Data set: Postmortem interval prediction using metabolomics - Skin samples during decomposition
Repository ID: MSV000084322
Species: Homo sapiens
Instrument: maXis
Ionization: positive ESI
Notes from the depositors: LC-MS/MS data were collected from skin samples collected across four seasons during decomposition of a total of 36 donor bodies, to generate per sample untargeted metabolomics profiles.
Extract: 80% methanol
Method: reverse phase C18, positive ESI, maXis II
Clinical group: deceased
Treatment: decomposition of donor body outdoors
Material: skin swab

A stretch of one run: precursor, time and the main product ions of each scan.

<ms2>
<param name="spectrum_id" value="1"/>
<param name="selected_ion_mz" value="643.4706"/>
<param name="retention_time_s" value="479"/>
<mz>643.462 641.495 641.461 595.269 449.316 363.265 351.214 349.183 339.298 335.199 333.190 333.166 311.225 307.158 305.169 301.198 291.193 289.162 283.175 267.118 263.126 261.123 249.111 243.204 211.167 206.097 139.116 99.071</mz>
<ab>89 13 25 13 16 17 21 35 16 17 16 22 14 18 16 13 100 24 12 15 18 13 14 12 17 14 13 12</ab>
</ms2>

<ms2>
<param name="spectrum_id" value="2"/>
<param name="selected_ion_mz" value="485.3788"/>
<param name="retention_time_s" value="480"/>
<mz>485.376 483.392 483.342 482.372 465.373 453.322 447.315 446.354 441.247 313.278 310.243 244.168 243.221 233.116 229.133 210.125 208.136 207.097 207.065 179.099 165.123 155.105 141.089 136.073 111.125 107.088 98.110 97.101</mz>
<ab>100 7 13 10 8 5 8 6 7 8 6 7 5 5 5 5 6 6 5 8 5 11 8 5 5 8 5 5</ab>
</ms2>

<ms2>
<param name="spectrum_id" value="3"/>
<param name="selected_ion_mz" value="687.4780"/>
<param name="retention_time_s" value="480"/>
<mz>687.479 685.474 685.440 684.505 684.416 666.523 632.495 553.367 529.362 391.208 387.192 377.193 375.225 375.181 353.273 349.194 349.130 339.285 337.099 333.205 333.174 332.204 331.187 293.206 207.101 201.124 182.121 175.138</mz>
<ab>100 18 21 10 6 5 7 5 7 6 5 6 5 16 5 6 5 8 9 16 10 6 10 5 9 5 5 7</ab>
</ms2>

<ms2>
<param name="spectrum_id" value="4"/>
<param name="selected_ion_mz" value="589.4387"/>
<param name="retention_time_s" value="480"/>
<mz>589.445 587.416 586.402 573.451 572.410 519.359 499.281 457.379 335.227 319.229 311.220 309.198 295.217 293.212 291.186 291.145 279.232 279.151 276.149 275.203 257.034 251.176 222.133 202.167 194.119 189.096 179.143 175.092</mz>
<ab>100 26 8 7 12 7 9 9 10 12 14 10 9 20 12 7 18 6 6 7 9 7 6 6 7 10 7 8</ab>
</ms2>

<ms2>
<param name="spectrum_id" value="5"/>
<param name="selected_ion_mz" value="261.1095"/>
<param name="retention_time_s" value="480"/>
<mz>163.143</mz>
<ab>100</ab>
</ms2>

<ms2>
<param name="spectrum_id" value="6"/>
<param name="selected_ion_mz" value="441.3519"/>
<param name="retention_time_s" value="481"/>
<mz>441.351 439.349 426.352 425.338 425.296 423.361 406.390 405.341 383.321 367.238 319.225 263.171 257.184 255.208 253.189 243.224 241.192 225.138 217.136 205.189 189.092 186.132 173.127 159.100 149.098 125.093 123.116 97.068</mz>
<ab>100 5 7 40 10 7 5 12 5 5 5 8 8 7 5 6 5 5 8 8 6 7 7 5 6 5 7 6</ab>
</ms2>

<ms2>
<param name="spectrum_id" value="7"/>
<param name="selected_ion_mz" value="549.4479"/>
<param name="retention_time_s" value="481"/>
<mz>547.389 547.358 531.448 377.255 377.224 337.235 337.101 297.247 295.221 279.233 277.210 269.210 268.199 251.209 251.168 250.157 249.173 237.215 235.137 221.105 195.137 191.147 189.113 179.139 165.120 149.138 107.088 95.085</mz>
<ab>56 41 21 25 18 20 16 17 100 56 52 23 18 16 15 19 17 41 18 23 19 21 50 19 25 20 24 17</ab>
</ms2>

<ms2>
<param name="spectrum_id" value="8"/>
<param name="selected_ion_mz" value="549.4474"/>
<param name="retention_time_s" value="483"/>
<mz>549.456 547.400 547.362 393.277 339.291 297.235 295.222 280.239 279.216 277.200 269.212 255.217 252.201 252.132 251.201 251.168 237.221 236.177 221.111 196.114 189.116 183.137 168.142 166.140 161.130 155.108 95.088 93.076</mz>
<ab>47 74 62 33 32 85 100 35 45 39 94 34 38 43 61 32 70 36 32 37 71 47 39 34 35 78 32 32</ab>
</ms2>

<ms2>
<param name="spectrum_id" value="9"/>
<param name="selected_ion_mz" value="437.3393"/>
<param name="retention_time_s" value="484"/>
<mz>437.341 435.332 435.275 421.366 421.339 421.282 403.315 327.276 321.235 299.202 293.283 282.183 281.185 279.238 269.143 249.184 243.203 229.119 188.152 185.191 175.151 173.137 170.107 159.121 151.078 141.060 123.109 81.073</mz>
<ab>100 5 4 3 5 2 3 2 2 2 2 3 2 2 2 2 2 2 2 2 4 6 2 2 3 2 2 2</ab>
</ms2>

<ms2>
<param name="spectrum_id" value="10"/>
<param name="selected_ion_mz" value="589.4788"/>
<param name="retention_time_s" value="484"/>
<mz>589.473 587.436 587.400 586.395 571.480 449.317 411.353 402.368 326.086 319.213 307.149 298.134 297.242 291.187 275.203 267.159 266.158 251.130 249.143 228.163 227.163 217.197 207.137 207.096 189.117 165.090 159.110 95.089</mz>
<ab>100 34 21 11 9 8 29 13 9 9 9 15 11 10 9 10 10 20 11 10 14 8 14 12 16 14 12 8</ab>
</ms2>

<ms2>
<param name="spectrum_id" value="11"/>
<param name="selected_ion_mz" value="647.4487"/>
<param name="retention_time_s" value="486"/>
<mz>647.449 645.499 645.419 644.474 630.484 629.476 547.399 464.247 383.196 382.201 353.200 351.206 350.206 349.191 337.276 337.092 336.192 335.183 333.204 321.186 319.216 292.195 292.151 291.195 249.145 247.132 208.106 207.099</mz>
<ab>93 9 13 8 5 9 5 5 6 19 6 26 15 10 6 6 8 42 27 5 8 24 5 100 53 9 14 20</ab>
</ms2>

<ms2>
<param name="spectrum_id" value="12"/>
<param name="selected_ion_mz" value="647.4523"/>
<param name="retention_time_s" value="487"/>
<mz>647.450 645.474 645.409 644.453 631.497 629.482 382.196 382.161 353.265 352.218 351.219 351.177 349.204 337.228 335.183 333.179 319.224 292.192 291.191 290.172 289.178 249.147 227.135 222.133 209.109 208.106 208.055 207.096</mz>
<ab>92 31 13 15 6 14 18 7 8 13 14 9 6 7 34 7 7 16 100 6 10 40 8 6 6 18 6 27</ab>
</ms2>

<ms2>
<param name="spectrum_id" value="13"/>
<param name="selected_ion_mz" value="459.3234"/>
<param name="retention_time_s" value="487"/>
<mz>459.321 457.373 457.348 457.293 441.377 441.334 440.361 440.329 439.354 423.344 412.349 411.360 411.317 383.319 345.278 303.233 301.222 290.227 275.189 243.208 191.157 185.129 175.152 165.091 148.119 135.111 125.134 121.104</mz>
<ab>90 48 53 17 24 13 25 13 100 17 17 28 13 11 15 24 18 12 14 26 10 22 28 14 11 13 10 15</ab>
</ms2>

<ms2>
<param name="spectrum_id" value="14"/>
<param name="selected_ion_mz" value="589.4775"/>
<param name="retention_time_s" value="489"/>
<mz>589.480 587.423 587.319 586.427 571.484 571.457 437.276 335.216 319.220 317.211 303.269 298.142 298.100 295.227 292.189 291.200 285.281 275.208 267.158 265.139 251.166 251.127 249.146 249.108 207.138 207.098 189.115 124.053</mz>
<ab>94 100 14 13 12 12 8 15 26 11 9 25 11 16 9 26 9 9 15 9 9 33 18 10 72 10 10 10</ab>
</ms2>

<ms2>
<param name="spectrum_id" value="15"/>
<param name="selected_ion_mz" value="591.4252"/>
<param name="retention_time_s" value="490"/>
<mz>591.433 589.421 588.430 588.385 573.466 449.324 365.264 335.224 311.294 298.253 298.135 295.224 293.198 292.196 289.184 279.236 277.220 268.154 267.154 266.162 251.126 249.144 235.136 208.138 207.135 207.100 165.133 165.087</mz>
<ab>84 68 31 27 16 12 19 14 13 15 70 29 23 19 12 16 43 18 52 14 34 12 12 19 100 36 13 25</ab>
</ms2>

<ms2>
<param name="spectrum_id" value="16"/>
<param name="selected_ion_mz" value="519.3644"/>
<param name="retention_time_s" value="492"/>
<mz>519.365 517.388 517.328 516.379 501.341 499.344 412.296 374.316 351.327 349.311 311.261 293.247 269.187 253.153 249.156 243.167 237.165 233.148 207.085 205.167 191.096 185.124 171.097 163.075 151.112 145.101 107.084 98.058</mz>
<ab>100 20 11 8 7 8 8 9 9 9 13 7 8 11 9 8 10 7 11 7 7 8 10 14 8 9 9 8</ab>
</ms2>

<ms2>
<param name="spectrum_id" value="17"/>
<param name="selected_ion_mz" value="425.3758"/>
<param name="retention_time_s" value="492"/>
<mz>408.366 407.357 407.328 329.289 312.100 301.253 271.244 270.229 247.209 245.199 233.192 231.224 231.194 225.147 219.210 217.199 215.177 206.189 205.201 203.179 203.152 191.181 189.164 180.053 163.141 161.131 147.110 109.108</mz>
<ab>100 65 65 36 31 33 68 46 45 38 37 50 44 31 46 78 33 61 33 84 62 32 76 32 38 32 31 40</ab>
</ms2>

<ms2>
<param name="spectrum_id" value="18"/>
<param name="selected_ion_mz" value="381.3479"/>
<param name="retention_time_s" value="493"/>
<mz>381.343 379.340 313.283 275.244 273.240 270.228 261.251 253.192 248.219 241.200 227.179 219.214 187.150 173.120 161.127 147.118 145.100 133.098 129.076 127.077 121.103 119.087 111.105 109.066 105.072 98.985 97.069 81.068</mz>
<ab>100 6 5 10 6 6 7 9 6 10 11 8 11 7 8 9 12 7 8 6 6 7 7 8 6 9 10 6</ab>
</ms2>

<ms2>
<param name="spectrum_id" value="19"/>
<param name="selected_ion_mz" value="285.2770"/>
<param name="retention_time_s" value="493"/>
<mz>266.264 248.245 195.178 183.093 173.154 151.113 141.059 135.119 116.075 113.133 109.098 103.057</mz>
<ab>53 100 44 58 71 58 78 87 39 61 73 92</ab>
</ms2>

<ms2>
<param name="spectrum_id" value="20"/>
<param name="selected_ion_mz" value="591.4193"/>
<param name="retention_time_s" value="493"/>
<mz>589.466 589.436 589.397 588.413 571.401 411.348 379.268 335.221 307.202 306.202 298.136 295.227 291.182 289.190 284.993 279.232 277.210 271.167 267.154 266.127 251.123 247.168 236.161 235.194 209.106 207.135 207.098 172.133</mz>
<ab>70 49 56 25 15 12 15 12 18 47 55 38 11 19 12 19 30 17 19 15 63 12 12 11 13 100 30 12</ab>
</ms2>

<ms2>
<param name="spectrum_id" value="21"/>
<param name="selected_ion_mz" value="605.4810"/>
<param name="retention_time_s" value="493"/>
<mz>605.489 603.505 603.456 603.426 589.472 588.461 587.467 587.407 585.426 353.269 339.281 337.277 325.239 325.209 309.235 277.224 276.204 266.141 251.200 235.211 223.208 205.196 183.130 183.087 177.092 157.100 155.149 91.908</mz>
<ab>33 18 40 38 27 75 100 50 23 75 23 32 38 27 19 21 18 19 28 24 24 18 42 19 21 18 17 22</ab>
</ms2>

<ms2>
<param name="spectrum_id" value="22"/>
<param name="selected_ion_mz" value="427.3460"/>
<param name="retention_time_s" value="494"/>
<mz>425.378 410.338 409.379 409.331 407.321 285.234 269.225 269.127 268.276 267.267 257.133 244.181 231.180 217.169 211.145 205.189 201.126 191.172 185.115 165.165 163.148 151.146 143.067 137.132 125.057 106.043 97.066 82.072</mz>
<ab>100 36 27 29 43 35 26 25 44 34 26 26 26 30 66 52 37 49 27 36 25 36 61 32 39 32 59 26</ab>
</ms2>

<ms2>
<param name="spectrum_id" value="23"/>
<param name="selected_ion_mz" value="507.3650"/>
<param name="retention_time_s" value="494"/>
<mz>507.360 505.381 505.346 504.371 491.387 489.397 399.303 347.268 342.288 339.208 337.271 327.208 279.197 267.148 250.115 249.144 227.102 224.160 221.111 204.080 196.170 196.110 195.100 191.109 167.064 137.126 122.075 111.105</mz>
<ab>100 8 16 5 7 4 4 5 4 6 5 4 8 4 5 6 5 4 5 3 4 4 7 4 5 5 4 4</ab>
</ms2>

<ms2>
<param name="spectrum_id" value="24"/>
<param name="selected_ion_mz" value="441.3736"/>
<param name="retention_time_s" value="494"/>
<mz>439.348 439.323 427.344 425.347 424.373 423.343 399.287 389.410 371.225 353.279 273.221 271.227 265.253 248.191 247.151 245.152 241.203 233.157 231.178 229.184 228.185 219.145 205.146 203.171 199.148 163.142 161.134 109.108</mz>
<ab>100 87 25 46 23 27 20 27 34 20 38 20 20 35 25 40 22 19 19 26 19 23 22 34 21 37 27 24</ab>
</ms2>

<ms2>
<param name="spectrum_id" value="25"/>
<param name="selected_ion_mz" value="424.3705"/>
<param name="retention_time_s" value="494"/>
<mz>407.365 312.245 309.242 297.271 294.084 287.111 259.204 257.238 231.078 217.199 217.151 211.148 205.206 197.111 196.188 180.992 179.180 175.147 174.142 161.109 143.070 143.050 141.092 133.094 125.059 99.049 95.089 95.042</mz>
<ab>86 27 35 42 30 28 34 29 38 26 27 34 36 33 32 52 42 38 30 37 100 33 57 55 60 28 27 51</ab>
</ms2>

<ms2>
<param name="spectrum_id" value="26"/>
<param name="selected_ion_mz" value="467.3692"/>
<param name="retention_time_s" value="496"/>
<mz>467.367 465.365 465.305 465.213 449.318 447.250 430.274 369.239 311.162 277.214 265.256 257.117 239.244 221.228 221.134 211.180 185.117 174.122 173.110 173.069 169.105 161.131 131.077 127.105 109.102 109.067 108.088 95.088</mz>
<ab>100 16 5 4 4 4 5 4 5 7 6 5 10 4 4 5 9 4 4 6 4 4 5 5 12 4 4 6</ab>
</ms2>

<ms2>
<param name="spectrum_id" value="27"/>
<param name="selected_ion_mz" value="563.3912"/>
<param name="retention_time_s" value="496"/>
<mz>561.387 561.137 560.397 547.427 438.289 333.214 306.203 298.124 293.219 283.229 279.222 269.194 269.140 267.167 263.192 263.153 261.221 251.092 249.149 238.116 213.167 207.132 193.122 171.137 169.044 162.138 113.096 97.100</mz>
<ab>100 34 41 44 36 39 71 35 34 43 66 64 35 89 34 36 33 44 97 46 45 50 39 34 39 44 34 38</ab>
</ms2>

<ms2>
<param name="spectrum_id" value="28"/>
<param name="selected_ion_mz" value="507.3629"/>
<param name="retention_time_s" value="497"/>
<mz>507.364 505.429 505.381 504.342 491.382 482.259 463.320 391.261 355.237 353.216 347.220 295.225 265.237 249.158 237.095 235.130 235.100 230.188 228.122 195.100 171.135 167.136 167.077 166.091 165.078 147.079 138.061 96.087</mz>
<ab>100 5 11 4 4 4 4 3 4 4 5 4 4 5 4 28 12 4 6 7 4 3 4 3 4 4 5 3</ab>
</ms2>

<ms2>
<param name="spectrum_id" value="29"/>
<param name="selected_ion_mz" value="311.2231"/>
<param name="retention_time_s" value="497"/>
<mz>294.294 293.197 292.211 286.026 276.194 275.166 257.266 247.142 243.092 217.158 212.181 211.159 209.110 193.117 188.107 185.160 183.140 181.143 177.129 173.138 173.113 169.120 155.106 110.075 109.093 108.950 107.088 93.066</mz>
<ab>29 24 22 21 21 27 20 32 23 19 38 100 18 35 22 24 24 18 52 23 24 49 19 27 23 45 22 23</ab>
</ms2>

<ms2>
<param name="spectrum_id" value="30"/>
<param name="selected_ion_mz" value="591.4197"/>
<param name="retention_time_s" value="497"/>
<mz>591.419 589.439 589.386 588.419 575.425 475.374 306.203 298.146 298.121 297.245 296.225 295.221 293.216 293.188 291.194 289.175 279.230 278.224 277.217 267.154 233.152 207.135 193.125 189.114 181.096 171.109 165.126 97.101</mz>
<ab>63 100 42 27 27 17 24 19 22 46 20 44 22 22 17 24 29 17 58 29 25 46 17 43 18 30 23 24</ab>
</ms2>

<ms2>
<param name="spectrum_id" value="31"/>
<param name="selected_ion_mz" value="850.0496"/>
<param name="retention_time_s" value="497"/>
<mz>850.049 848.534 848.423 847.597 847.555 846.523 845.586 809.025 808.000 807.956 807.907 676.482 675.996 655.982 536.354 533.368 508.374 477.364 449.302 439.356 434.229 419.309 379.268 307.107 294.177 258.185 184.108 165.100</mz>
<ab>42 12 11 32 41 10 10 14 100 51 16 10 12 10 10 13 10 11 10 21 10 19 12 10 10 10 15 10</ab>
</ms2>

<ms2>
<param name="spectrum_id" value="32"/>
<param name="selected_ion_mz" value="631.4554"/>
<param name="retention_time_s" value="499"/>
<mz>631.447 629.456 613.484 517.349 515.342 501.321 351.215 349.249 337.272 337.237 337.140 335.219 333.208 333.183 319.217 317.204 299.271 297.086 285.259 277.217 251.168 249.161 233.079 221.115 195.101 191.151 163.145 132.090</mz>
<ab>100 38 28 13 11 11 14 12 19 17 13 14 22 12 26 14 12 11 11 14 12 11 11 20 17 13 12 12</ab>
</ms2>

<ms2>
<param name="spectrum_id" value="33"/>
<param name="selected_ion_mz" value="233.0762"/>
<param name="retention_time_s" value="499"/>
<mz>233.077 214.169 121.088</mz>
<ab>100 16 22</ab>
</ms2>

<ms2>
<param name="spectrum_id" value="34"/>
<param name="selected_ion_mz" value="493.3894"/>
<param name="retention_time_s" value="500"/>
<mz>491.373 477.373 476.387 475.364 475.312 419.331 401.343 363.341 335.182 279.225 277.219 275.187 266.224 253.156 247.199 245.226 230.177 224.219 215.135 211.196 175.148 173.136 167.083 161.136 109.101 106.075 97.098 93.074</mz>
<ab>100 25 51 81 25 24 43 27 20 32 20 28 19 21 19 20 20 26 22 23 26 18 19 46 79 32 25 21</ab>
</ms2>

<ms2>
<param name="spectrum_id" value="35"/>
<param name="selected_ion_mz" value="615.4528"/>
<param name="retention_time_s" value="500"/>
<mz>615.457 613.449 613.387 601.484 599.504 337.168 335.213 331.194 325.244 322.239 321.245 320.208 319.221 317.216 317.186 307.167 299.237 289.211 286.100 281.257 265.240 261.130 246.226 236.212 156.190 129.092 123.111 103.083</mz>
<ab>100 86 22 6 9 7 13 9 6 8 14 9 42 10 8 7 10 7 6 9 6 12 7 6 6 7 7 6</ab>
</ms2>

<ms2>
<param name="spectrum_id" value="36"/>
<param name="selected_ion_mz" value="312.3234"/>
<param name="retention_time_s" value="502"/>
<mz>312.326 310.318 310.161 295.209 294.194 293.220 279.031 277.229 275.194 274.194 241.188 239.141 233.183 200.188 189.079 187.193 170.142 166.102 157.115 153.093 129.090 127.112 125.097 125.007 109.099 97.103 91.058 88.074</mz>
<ab>100 1 1 2 1 4 1 1 2 1 2 2 3 2 2 3 2 3 2 3 2 2 2 3 3 3 2 2</ab>
</ms2>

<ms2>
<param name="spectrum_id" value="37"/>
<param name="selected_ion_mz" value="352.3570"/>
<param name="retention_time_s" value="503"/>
<mz>352.358 350.220 331.291 312.348 312.326 310.303 299.178 294.292 237.226 227.192 212.186 189.086 184.157 161.133 133.087 111.123</mz>
<ab>100 7 7 9 10 8 11 12 8 10 8 9 5 15 11 7</ab>
</ms2>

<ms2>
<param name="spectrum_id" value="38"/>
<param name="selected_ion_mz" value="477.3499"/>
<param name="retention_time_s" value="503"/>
<mz>477.348 475.366 475.303 460.331 439.318 437.331 384.312 316.232 312.264 306.247 269.144 260.093 251.197 250.107 238.146 230.218 229.157 223.142 213.125 207.102 205.157 203.152 195.135 180.096 167.115 145.085 123.114 109.053</mz>
<ab>100 23 32 8 11 8 9 12 15 17 8 9 9 10 16 12 10 12 11 8 11 9 21 17 10 20 13 15</ab>
</ms2>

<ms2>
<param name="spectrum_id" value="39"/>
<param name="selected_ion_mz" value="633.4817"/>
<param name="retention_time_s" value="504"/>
<mz>633.475 631.458 630.432 616.526 616.474 615.494 615.438 613.486 501.327 433.313 393.291 363.221 363.188 353.241 347.246 337.272 337.224 335.225 333.205 329.257 319.221 319.157 277.144 247.130 223.085 221.110 207.147 177.169</mz>
<ab>100 56 12 13 11 31 18 21 13 13 11 20 13 13 17 23 11 22 12 11 53 14 23 18 14 11 12 12</ab>
</ms2>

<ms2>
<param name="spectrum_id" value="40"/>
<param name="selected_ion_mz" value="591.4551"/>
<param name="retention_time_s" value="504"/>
<mz>589.442 588.460 349.226 335.221 319.224 307.207 306.201 298.245 297.238 295.226 293.205 291.210 289.180 288.203 280.229 279.231 278.216 277.219 195.138 183.113 181.088 177.167 157.071 151.114 123.122 113.064 99.075 97.100</mz>
<ab>100 36 26 33 18 21 61 22 54 82 21 17 20 36 23 41 18 31 19 21 20 17 16 17 18 18 23 21</ab>
</ms2>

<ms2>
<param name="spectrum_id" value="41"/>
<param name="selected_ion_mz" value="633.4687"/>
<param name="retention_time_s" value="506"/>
<mz>633.465 631.457 630.497 616.488 615.504 615.450 614.489 517.334 503.337 449.268 415.237 377.229 359.280 353.275 352.257 339.269 337.260 319.259 319.227 315.251 291.280 277.219 277.131 263.117 241.164 221.112 208.105 179.126</mz>
<ab>100 46 16 19 23 11 16 13 22 11 11 11 12 12 11 21 24 15 31 11 11 18 13 13 12 12 12 12</ab>
</ms2>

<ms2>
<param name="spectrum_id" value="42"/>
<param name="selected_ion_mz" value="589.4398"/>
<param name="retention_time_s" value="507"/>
<mz>587.426 587.386 587.320 337.245 337.106 335.205 333.197 333.170 324.192 306.199 297.242 297.202 296.232 295.223 291.195 280.232 279.232 279.171 277.217 266.141 224.087 207.226 191.114 190.124 189.124 189.097 183.094 111.108</mz>
<ab>29 25 28 28 34 38 48 26 24 60 41 51 25 100 38 27 51 38 65 37 26 29 28 32 27 55 26 35</ab>
</ms2>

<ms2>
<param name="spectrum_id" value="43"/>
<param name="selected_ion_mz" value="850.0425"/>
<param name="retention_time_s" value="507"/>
<mz>850.047 848.405 847.587 846.634 810.001 809.000 808.979 808.014 807.924 675.980 675.958 572.391 543.946 529.167 459.246 451.955 441.317 437.209 332.253 314.140 294.197 259.924 247.161 245.911 223.140 209.124 207.131 193.160</mz>
<ab>65 22 48 24 23 39 39 100 55 35 30 28 24 21 23 26 23 26 26 24 23 21 21 21 22 21 22 24</ab>
</ms2>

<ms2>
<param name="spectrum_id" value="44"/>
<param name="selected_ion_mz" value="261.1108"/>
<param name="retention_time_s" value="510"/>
<mz>261.109 189.137</mz>
<ab>100 4</ab>
</ms2>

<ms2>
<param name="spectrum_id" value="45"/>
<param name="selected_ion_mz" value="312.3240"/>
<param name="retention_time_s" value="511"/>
<mz>312.324 295.229 295.190 293.197 293.144 292.209 278.348 277.171 275.713 275.301 251.211 219.208 218.165 217.964 199.168 195.116 169.107 157.126 139.108 121.105</mz>
<ab>100 6 4 3 4 2 2 5 1 2 4 6 8 4 4 5 5 4 3 4</ab>
</ms2>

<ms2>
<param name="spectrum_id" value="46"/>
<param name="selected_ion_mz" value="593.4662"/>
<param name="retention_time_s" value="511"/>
<mz>593.466 591.446 591.401 590.472 590.409 577.505 577.471 335.218 299.237 298.242 297.241 295.230 295.204 293.219 291.198 280.240 280.216 279.232 279.158 277.213 261.216 251.230 183.138 179.138 169.120 154.104 111.118 95.049</mz>
<ab>12 18 16 8 8 7 8 7 6 16 100 15 18 7 6 12 6 79 6 11 12 19 23 6 11 6 6 7</ab>
</ms2>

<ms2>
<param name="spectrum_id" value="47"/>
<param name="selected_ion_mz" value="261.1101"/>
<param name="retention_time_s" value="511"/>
<mz>246.173</mz>
<ab>100</ab>
</ms2>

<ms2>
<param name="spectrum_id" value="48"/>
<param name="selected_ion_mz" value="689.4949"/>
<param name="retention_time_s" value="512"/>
<mz>689.494 687.470 687.405 686.526 686.437 673.494 672.488 671.482 575.385 573.379 559.396 559.351 517.338 396.343 377.197 363.227 351.185 319.226 317.213 303.161 279.119 257.108 235.131 201.139 189.115 175.143 173.155 117.092</mz>
<ab>100 16 15 9 5 5 6 6 5 14 9 11 5 6 5 5 5 15 7 10 6 5 5 7 5 6 6 5</ab>
</ms2>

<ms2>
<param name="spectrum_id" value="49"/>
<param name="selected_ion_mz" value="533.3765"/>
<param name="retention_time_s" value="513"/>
<mz>533.376 531.369 518.393 518.362 517.471 517.429 485.349 427.350 332.236 319.196 311.230 308.243 301.224 298.243 268.107 265.237 257.125 252.157 251.181 243.185 234.148 227.145 193.119 175.095 163.996 151.093 131.066 111.114</mz>
<ab>100 18 6 7 8 8 7 8 6 6 8 7 6 6 7 6 7 8 6 6 6 9 6 6 7 7 5 8</ab>
</ms2>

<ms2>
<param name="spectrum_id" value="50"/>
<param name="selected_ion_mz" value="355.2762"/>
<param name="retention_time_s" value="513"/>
<mz>353.259 353.176 338.355 331.299 319.218 291.844 256.266 227.165 183.175 166.129 155.148 91.055</mz>
<ab>40 14 40 60 40 87 43 98 100 95 64 60</ab>
</ms2>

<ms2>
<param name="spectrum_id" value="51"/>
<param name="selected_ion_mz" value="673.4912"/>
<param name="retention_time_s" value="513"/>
<mz>673.495 671.569 671.477 671.401 670.526 670.433 669.271 653.442 601.332 545.409 407.355 351.221 339.292 337.113 333.184 319.226 319.186 295.213 291.157 286.225 275.211 249.148 247.196 242.139 237.108 224.112 211.158 208.100</mz>
<ab>100 4 23 7 4 3 4 4 3 4 5 6 4 6 5 14 6 4 5 4 4 5 5 5 3 5 3 4</ab>
</ms2>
